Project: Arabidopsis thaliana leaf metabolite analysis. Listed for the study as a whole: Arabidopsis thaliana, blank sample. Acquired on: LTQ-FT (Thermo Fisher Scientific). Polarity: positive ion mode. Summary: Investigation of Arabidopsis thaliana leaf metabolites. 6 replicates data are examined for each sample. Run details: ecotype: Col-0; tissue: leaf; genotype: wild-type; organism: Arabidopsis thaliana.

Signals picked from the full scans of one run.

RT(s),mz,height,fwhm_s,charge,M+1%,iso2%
2751,611.287,9.6e3,5,-,-,-
2755,811.503,3.4e4,10,-,-,-
2755,1103.195,2.2e4,7,-,-,-
2756,831.430,2.4e4,5,-,-,-
2756,1109.664,1.3e4,4,-,-,-
2756,609.264,1.0e4,26,-,-,-
2759,817.462,2.5e4,18,-,-,-
2759,376.042,1.9e4,12,-,-,-
2759,1127.694,1.4e4,5,-,-,-
2759,1120.728,1.3e4,8,-,-,-
2760,1124.779,1.1e4,6,-,-,-
2761,1256.531,1.6e4,40,-,-,-
2762,236.184,3.6e4,16,-,-,-
2762,271.188,1.4e4,5,-,-,-
2764,933.482,3.2e4,7,1,32,-
2765,923.498,2.8e4,15,-,-,-
2766,789.404,3.7e4,7,-,-,-
2767,839.454,1.6e4,6,-,-,-
2768,1127.692,1.2e4,5,-,-,-
2768,845.467,2.0e4,11,-,-,-
2769,861.461,2.5e4,5,-,-,-
2769,379.039,1.8e4,61,-,-,-
2771,919.503,2.8e4,14,-,-,-
2772,900.532,2.7e4,9,-,-,-
2775,1255.533,3.1e4,17,-,-,-
2775,1125.630,2.0e4,30,-,-,-
2777,377.042,2.2e4,13,-,-,-
2778,1123.809,9.8e3,6,-,-,-
2779,1256.530,1.6e4,8,-,-,-
2780,236.184,3.5e4,12,-,-,-
2780,271.188,1.3e4,8,-,-,-
2782,609.265,1.3e4,9,-,-,-
2785,940.602,1.8e4,15,-,-,-
2787,891.508,4.2e4,37,-,-,-
2788,1127.693,2.3e4,11,-,-,-
2788,946.558,1.6e4,18,-,-,-
2789,875.476,2.8e4,9,-,-,-
2789,609.290,2.7e4,16,-,-,-
2791,611.287,2.1e4,15,-,-,-
2792,236.184,3.7e4,5,-,-,-
2792,761.409,2.3e4,10,-,-,-
2792,833.466,1.9e4,13,-,-,-
2792,1109.661,1.5e4,21,-,-,-
2793,861.498,2.3e4,13,-,-,-
2795,378.039,1.5e4,14,-,-,-
2797,872.537,2.2e4,5,-,-,-
2798,892.512,2.8e4,32,-,-,-
2798,933.484,2.6e4,7,-,-,-
2800,895.503,2.1e4,45,-,-,-
2801,891.529,1.0e4,7,-,-,-
2802,811.503,2.2e4,13,-,-,-
2804,1232.020,1.7e4,7,-,-,-
2805,945.555,2.5e4,45,-,-,-
2805,311.001,2.5e4,31,-,-,-
2805,901.538,1.6e4,6,-,-,-
2806,845.466,2.7e4,12,-,-,-
2811,307.995,9.7e3,8,-,-,-
2815,843.450,3.4e4,13,1,39,-
2815,843.486,2.4e4,9,-,-,-
2817,378.039,1.8e4,5,-,-,-
2818,377.042,1.7e4,15,-,-,-
2818,868.543,1.5e4,14,-,-,-
2819,1127.692,1.8e4,10,-,-,-
2819,1109.663,1.6e4,8,-,-,-
2821,1232.019,1.5e4,15,-,-,-
2823,1234.014,1.5e4,13,-,-,-
2824,861.498,2.3e4,8,-,-,-
2825,831.429,3.5e4,9,-,-,-
2825,378.039,1.2e4,16,-,-,-
2827,935.535,1.2e4,5,-,-,-
2830,845.467,3.4e4,11,-,-,-
2831,311.001,2.0e4,15,-,-,-
2834,236.184,3.2e4,18,-,-,-
2834,1127.691,1.4e4,7,-,-,-
2834,376.043,1.3e4,5,-,-,-
2834,1125.746,1.1e4,9,-,-,-
2836,1255.535,2.0e4,33,-,-,-
2836,959.571,1.6e4,5,-,-,-
2838,937.514,2.0e4,7,-,-,-
2840,311.001,2.2e4,27,-,-,-
2840,1234.015,1.9e4,5,-,-,-
2842,1124.783,1.2e4,6,-,-,-
2844,875.515,1.6e4,14,-,-,-
2844,235.184,7.7e3,7,-,-,-
2845,271.188,2.0e4,10,-,-,-
2846,846.469,1.7e4,11,-,-,-
2847,847.377,1.3e4,8,-,-,-
2848,843.449,2.1e4,8,1,63,-
2851,309.993,1.2e4,15,-,-,-
2851,1123.580,1.1e4,15,-,-,-
2856,378.039,1.5e4,8,-,-,-
2859,1123.777,1.2e4,9,-,-,-
2860,838.531,1.9e4,12,-,-,-
2860,951.528,1.6e4,17,-,-,-
2860,379.039,1.6e4,13,-,-,-
2861,933.519,2.2e4,10,-,-,-
2863,905.489,1.3e4,6,-,-,-
2865,876.480,3.6e4,14,-,-,-
2865,1123.585,1.5e4,14,-,-,-
2865,307.996,8.1e3,7,-,-,-
2868,236.184,3.9e4,14,-,-,-
2868,1110.666,1.9e4,6,-,-,-
2868,1124.780,1.4e4,14,-,-,-
2868,1123.567,1.1e4,13,-,-,-
2871,1109.662,2.8e4,17,-,-,-
2876,615.417,4.0e4,11,-,-,-
2876,849.386,3.8e4,18,-,-,-
2880,859.414,4.1e4,17,-,-,-
2880,310.000,1.9e4,6,-,-,-
2881,1069.738,3.7e4,10,-,-,-
2882,793.465,2.0e4,9,-,-,-
2883,797.495,2.6e4,14,-,-,-
2883,1197.645,2.6e4,5,2,152,-
2883,308.003,1.8e4,6,-,-,-
2884,1070.742,3.2e4,10,-,-,-
2884,850.389,2.2e4,9,-,-,-
2884,814.440,2.0e4,11,-,-,-
2884,842.527,1.6e4,8,-,-,-
2884,797.391,2.2e4,14,-,-,-
2886,407.208,3.9e4,6,2,40,-
2888,1109.662,3.4e4,14,-,-,-
2889,933.519,3.6e4,20,1,50,-
2892,870.521,1.9e4,5,-,-,-
2893,1125.631,3.3e4,61,-,-,-
2894,1127.691,3.5e4,29,-,-,-
2894,875.515,1.9e4,10,-,-,-
2896,236.184,3.0e4,9,-,-,-
2896,1124.780,1.7e4,11,-,-,-
2899,311.001,2.0e4,14,-,-,-
2900,271.188,1.7e4,16,-,-,-
2902,811.418,3.4e4,28,-,-,-
2902,1255.534,1.9e4,14,-,-,-
2902,377.042,1.7e4,16,-,-,-
2906,878.497,1.6e4,8,-,-,-
2908,938.517,2.5e4,15,-,-,-
2909,609.264,1.4e4,21,-,-,-
2910,1123.778,1.6e4,36,-,-,-
2910,1123.582,1.6e4,13,-,-,-
2912,1110.665,2.1e4,25,-,-,-
2912,845.464,1.8e4,7,-,-,-
2913,937.514,2.8e4,21,-,-,-
2913,1254.534,2.7e4,25,1,50,-
2913,1123.567,1.6e4,13,-,-,-
2914,1122.642,1.1e4,9,-,-,-
2916,905.526,1.4e4,14,-,-,-
2917,423.222,2.0e4,16,-,-,-
2917,934.522,1.9e4,9,-,-,-
2918,1234.017,2.5e4,5,-,-,-
2919,799.461,2.4e4,5,-,-,-
2920,807.488,2.2e4,11,-,-,-
2920,1126.634,1.2e4,11,-,-,-
2922,875.476,3.9e4,7,1,40,-
2922,613.410,2.9e4,11,-,-,-
2922,377.042,1.9e4,13,-,-,-
2922,903.508,3.2e4,15,-,-,-
2923,646.439,2.6e4,5,-,-,-
2923,309.992,1.4e4,5,-,-,-
2924,881.413,2.6e4,22,-,-,-
2924,376.041,1.2e4,8,-,-,-
2925,271.188,2.2e4,11,-,-,-
2927,1123.568,2.1e4,9,-,-,-
2927,1230.026,2.1e4,12,-,-,-
2927,309.004,1.9e4,38,-,-,-
2930,1232.019,2.8e4,68,-,-,-
2932,953.432,2.3e4,12,-,-,-
2933,629.283,1.8e4,11,-,-,-
2933,1124.782,1.1e4,5,-,-,-
2935,905.524,2.9e4,15,-,-,-
2935,611.288,2.1e4,15,-,-,-
2935,909.520,1.9e4,23,-,-,-
2935,377.041,1.4e4,13,-,-,-
2935,608.269,1.0e4,16,-,-,-
2937,1233.025,1.7e4,4,-,-,-
2938,1234.016,2.5e4,11,-,-,-
2938,309.993,1.1e4,11,-,-,-
2942,376.042,1.5e4,17,-,-,-
2944,831.478,3.3e4,8,-,-,-
2944,309.004,2.1e4,8,-,-,-
2944,379.038,1.5e4,8,-,-,-
2946,909.520,2.6e4,8,-,-,-
2947,824.516,3.9e4,7,-,-,-
2948,1123.580,2.0e4,21,-,-,-
2950,609.290,2.2e4,8,-,-,-
2952,853.513,2.3e4,7,-,-,-
2953,873.440,4.1e4,9,-,-,-
2954,857.435,2.5e4,14,-,-,-
2954,875.513,2.3e4,47,-,-,-
2956,376.041,1.5e4,6,-,-,-
2957,609.299,3.0e4,35,-,-,-
2958,645.247,2.6e4,11,-,-,-
2958,611.287,2.1e4,12,-,-,-
2962,953.427,2.5e4,5,-,-,-
2962,379.038,1.2e4,8,-,-,-
2963,1109.662,2.7e4,18,-,-,-
2965,1232.020,1.8e4,12,-,-,-
2967,236.184,3.3e4,7,-,-,-
2967,1123.777,1.4e4,21,-,-,-
2968,1236.562,4.1e4,27,-,-,-
2969,377.041,1.4e4,10,-,-,-
2970,1127.691,2.2e4,22,-,-,-
